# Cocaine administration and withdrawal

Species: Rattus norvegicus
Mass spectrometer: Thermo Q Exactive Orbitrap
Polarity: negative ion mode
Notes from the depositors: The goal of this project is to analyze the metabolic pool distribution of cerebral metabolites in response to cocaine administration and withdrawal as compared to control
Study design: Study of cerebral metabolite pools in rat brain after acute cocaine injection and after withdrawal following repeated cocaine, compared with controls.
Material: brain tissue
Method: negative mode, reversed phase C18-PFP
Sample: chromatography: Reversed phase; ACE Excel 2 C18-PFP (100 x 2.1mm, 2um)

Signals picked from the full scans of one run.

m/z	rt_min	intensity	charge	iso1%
782.4	4.14	7.6e3	-	-
880.0	4.14	7.6e3	1	48
469.3	4.14	6.0e3	1	39
926.4	4.14	5.6e3	-	-
680.5	4.14	5.4e3	-	-
197.1	4.15	8.3e3	-	-
949.9	4.15	7.1e3	-	-
127.1	4.15	6.6e3	-	-
768.5	4.16	9.9e3	1	46
749.3	4.17	8.1e3	-	-
528.4	4.17	6.0e3	-	-
466.3	4.17	1.2e4	-	-
763.1	4.17	6.5e3	-	-
791.4	4.18	2.3e4	-	-
250.7	4.18	1.4e4	-	-
502.3	4.18	1.3e4	1	30
314.3	4.18	6.5e3	-	-
589.2	4.19	7.4e3	1	37
257.3	4.21	1.0e4	1	17
493.5	4.21	7.1e3	-	-
471.4	4.21	2.7e4	1	31
385.1	4.21	1.5e4	1	31
493.3	4.21	6.6e3	-	-
872.5	4.22	1.5e4	-	-
468.3	4.22	5.4e3	-	-
653.6	4.24	7.9e3	1	29
414.4	4.25	3.8e4	1	27
310.2	4.25	6.9e3	-	-
436.3	4.25	6.4e3	-	-
413.3	4.25	7.8e3	-	-
720.0	4.25	6.3e3	1	65
417.3	4.25	5.4e3	-	-
602.8	4.26	3.7e4	-	-
206.9	4.26	6.0e3	-	-
603.3	4.27	1.5e4	1	14
281.2	4.28	2.0e4	1	24
431.2	4.28	1.7e4	1	31
986.7	4.29	9.8e3	-	-
357.3	4.29	9.7e3	1	39
356.7	4.29	6.3e3	-	-
